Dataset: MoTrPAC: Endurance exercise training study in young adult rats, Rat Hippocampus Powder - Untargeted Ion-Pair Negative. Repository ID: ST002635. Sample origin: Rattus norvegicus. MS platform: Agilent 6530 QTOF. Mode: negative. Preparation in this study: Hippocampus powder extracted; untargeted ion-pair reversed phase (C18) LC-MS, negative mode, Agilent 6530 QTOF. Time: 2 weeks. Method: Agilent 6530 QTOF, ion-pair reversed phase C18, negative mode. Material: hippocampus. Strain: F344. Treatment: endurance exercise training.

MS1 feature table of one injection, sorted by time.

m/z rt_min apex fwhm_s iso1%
915.046 6.97 1.2e3 7 -
1009.066 6.97 1.2e3 9 -
667.132 6.97 1.1e3 9 -
901.035 6.97 1.0e3 9 -
330.059 6.97 9.9e2 7 -
135.031 6.97 9.6e2 22 -
426.036 6.99 4.3e3 16 20
446.098 6.99 4.3e3 6 -
867.093 6.99 4.2e3 10 37
903.093 6.99 3.8e3 9 29
764.102 6.99 3.2e3 8 -
1015.088 6.99 3.2e3 9 46
680.001 6.99 2.6e3 7 -
883.079 6.99 2.1e3 6 -
672.002 6.99 2.1e3 10 -
819.997 6.99 2.1e3 8 -
746.038 6.99 1.9e3 9 -
473.988 6.99 1.8e3 10 -
442.052 6.99 1.7e3 10 -
919.058 6.99 1.7e3 8 -
963.108 6.99 1.6e3 10 -
484.911 6.99 1.6e3 7 -
936.198 6.99 1.4e3 11 65
1143.042 6.99 1.3e3 7 -
807.062 6.99 1.2e3 11 -
356.953 6.99 1.2e3 10 -
873.999 6.99 1.2e3 7 -
1091.071 6.99 1.2e3 10 -
1100.175 6.99 1.2e3 10 -
1120.161 6.99 1.1e3 11 -
1113.061 6.99 1.1e3 9 -
880.018 6.99 1.1e3 9 -
288.121 6.99 1.1e3 8 -
993.110 6.99 1.0e3 9 -
229.012 7.01 4.3e3 13 -
865.161 7.01 3.9e3 5 40
755.101 7.01 3.6e3 15 -
441.055 7.01 3.1e3 11 -
785.083 7.01 3.0e3 11 -
210.911 7.01 2.8e3 14 -
730.112 7.01 2.8e3 14 -
1001.070 7.01 2.6e3 8 -
96.970 7.01 2.5e3 7 -
1031.050 7.01 1.9e3 9 -
701.985 7.01 1.8e3 8 -
995.049 7.01 1.6e3 8 -
887.143 7.01 1.6e3 6 -
804.049 7.01 1.6e3 7 63
1149.064 7.01 1.5e3 6 -
963.119 7.01 1.5e3 7 -
498.057 7.01 1.4e3 14 -
1061.088 7.01 1.3e3 11 -
953.979 7.01 1.3e3 7 -
937.030 7.01 1.3e3 10 63
1133.117 7.01 1.2e3 7 93
1129.029 7.01 1.2e3 8 -
917.969 7.01 1.2e3 9 -
1165.030 7.01 1.2e3 5 -
1021.115 7.01 1.0e3 6 -
997.051 7.01 9.4e2 7 -
732.026 7.01 9.3e2 11 -
490.932 7.01 9.3e2 8 -
589.992 7.02 2.7e3 10 -
805.980 7.02 1.9e3 8 -
791.098 7.02 1.9e3 11 -
178.885 7.02 1.5e3 24 -
1017.033 7.02 1.4e3 6 -
1037.070 7.02 1.4e3 8 69
768.027 7.02 1.3e3 4 -
486.047 7.02 1.2e3 9 -
865.996 7.02 1.2e3 7 -
835.959 7.02 1.2e3 9 -
947.952 7.02 1.1e3 8 -
933.936 7.02 1.0e3 7 -
1127.079 7.02 9.6e2 5 -
538.025 7.04 2.1e3 12 -
708.002 7.04 2.1e3 8 -
692.055 7.04 1.8e3 7 -
889.077 7.04 1.8e3 9 -
410.061 7.04 1.6e3 8 -
656.052 7.04 1.4e3 4 -
1135.042 7.04 1.4e3 8 -
790.031 7.04 1.3e3 6 -
939.958 7.04 1.1e3 7 -
723.966 7.04 1.1e3 7 -
693.983 7.04 1.1e3 7 -
553.994 7.04 1.0e3 14 -
1053.035 7.04 1.0e3 7 -
484.015 7.04 9.4e2 6 -
550.113 7.06 3.0e3 5 -
1051.948 7.06 2.0e3 58 -
560.010 7.06 1.9e3 11 -
596.008 7.06 1.7e3 8 -
611.144 7.06 1.4e3 24 -
572.095 7.06 1.1e3 5 -
955.971 7.07 1.7e3 54 -
1037.934 7.07 1.3e3 14 -
474.980 7.07 1.1e3 6 -
341.005 7.09 1.3e3 10 -
496.964 7.11 1.5e3 7 -
672.260 7.12 2.2e3 6 -
362.989 7.12 1.3e3 10 -
146.045 7.12 9.9e2 11 -
1010.212 7.14 2.9e3 4 41
930.054 7.14 2.8e3 6 -
914.102 7.14 2.6e3 10 -
991.169 7.14 2.3e3 4 -
916.035 7.14 2.0e3 5 -
222.978 7.14 1.3e3 8 -
1028.025 7.14 1.2e3 5 -
1108.118 7.14 1.1e3 17 -
1064.029 7.14 1.1e3 4 -
1050.010 7.14 1.0e3 7 -
686.155 7.14 9.8e2 5 -
894.050 7.16 2.4e3 10 53
906.136 7.16 2.4e3 9 -
328.938 7.16 2.3e3 15 -
818.059 7.16 2.0e3 11 43
652.046 7.16 2.0e3 9 -
908.073 7.16 1.8e3 5 -
856.097 7.16 1.5e3 11 -
812.044 7.16 1.4e3 8 -
880.040 7.16 1.2e3 13 87
809.154 7.16 1.1e3 12 -
832.101 7.17 1.2e3 6 -
408.012 7.17 1.0e3 7 -
963.157 7.19 3.8e3 9 45
576.030 7.19 2.8e3 12 -
1012.629 7.19 2.7e3 8 74
746.107 7.19 1.7e3 9 -
820.090 7.19 1.7e3 12 -
686.088 7.19 1.4e3 11 -
730.088 7.19 1.1e3 10 -
932.633 7.21 3.9e3 7 92
468.129 7.21 3.0e3 8 31
601.078 7.21 2.4e3 7 58
982.151 7.21 2.2e3 7 47
1071.631 7.21 1.3e3 7 -
864.125 7.21 1.3e3 8 -
971.191 7.21 9.8e2 8 -
196.896 7.21 9.7e2 5 -
1015.638 7.22 2.9e3 8 74
638.025 7.22 2.8e3 11 -
612.067 7.22 1.8e3 8 -
1082.620 7.22 1.3e3 6 -
1131.607 7.22 1.1e3 10 71
842.074 7.22 9.9e2 12 -
1023.620 7.22 9.7e2 6 -
880.030 7.22 9.6e2 9 -
720.052 7.24 4.1e3 11 30
698.078 7.24 3.4e3 10 39
954.615 7.24 2.1e3 8 72
1064.626 7.24 1.6e3 9 55
902.091 7.24 1.2e3 9 -
578.026 7.24 1.2e3 10 -
803.117 7.24 9.6e2 7 -
726.041 7.26 2.3e3 8 -
766.086 7.26 1.5e3 9 -
826.108 7.26 1.4e3 7 -
655.996 7.26 1.3e3 9 -
674.338 7.26 1.3e3 8 -
831.131 7.26 1.0e3 8 -
61.989 7.27 2.4e3 16 -
802.035 7.27 1.4e3 10 -
952.137 7.27 1.3e3 8 50
804.045 7.27 1.3e3 13 -
508.111 7.27 1.3e3 7 -
639.025 7.27 1.0e3 12 -
1141.103 7.27 1.0e3 9 -
603.048 7.29 2.4e3 10 -
420.015 7.29 1.3e3 5 -
1092.107 7.29 9.9e2 8 -
863.104 7.29 9.6e2 6 -
1177.159 7.29 9.2e2 4 81
259.022 7.31 2.7e3 9 -
1029.115 7.31 2.6e3 8 34
1105.107 7.31 2.2e3 9 42
966.095 7.31 1.3e3 13 -
404.048 7.31 1.0e3 12 -
582.074 7.32 4.3e3 7 38
322.045 7.32 3.9e3 10 -
604.056 7.32 1.8e3 9 -
1023.100 7.32 1.8e3 10 -
1064.071 7.32 1.2e3 9 -
358.945 7.32 1.2e3 10 -
960.080 7.32 9.9e2 12 -
1127.092 7.34 1.9e3 8 54
629.129 7.34 1.4e3 7 -
667.077 7.34 1.3e3 11 -
519.051 7.36 1.7e3 8 -
566.108 7.36 1.2e3 4 -
1048.087 7.36 9.3e2 5 -
502.015 7.37 1.2e3 12 -
1128.092 7.37 9.7e2 12 -
173.011 7.39 1.2e3 8 -
508.032 7.39 1.1e3 12 -
527.010 7.39 9.4e2 11 -
426.030 7.41 1.5e3 12 -
422.998 7.41 1.4e3 13 -
119.947 7.41 9.9e2 18 -
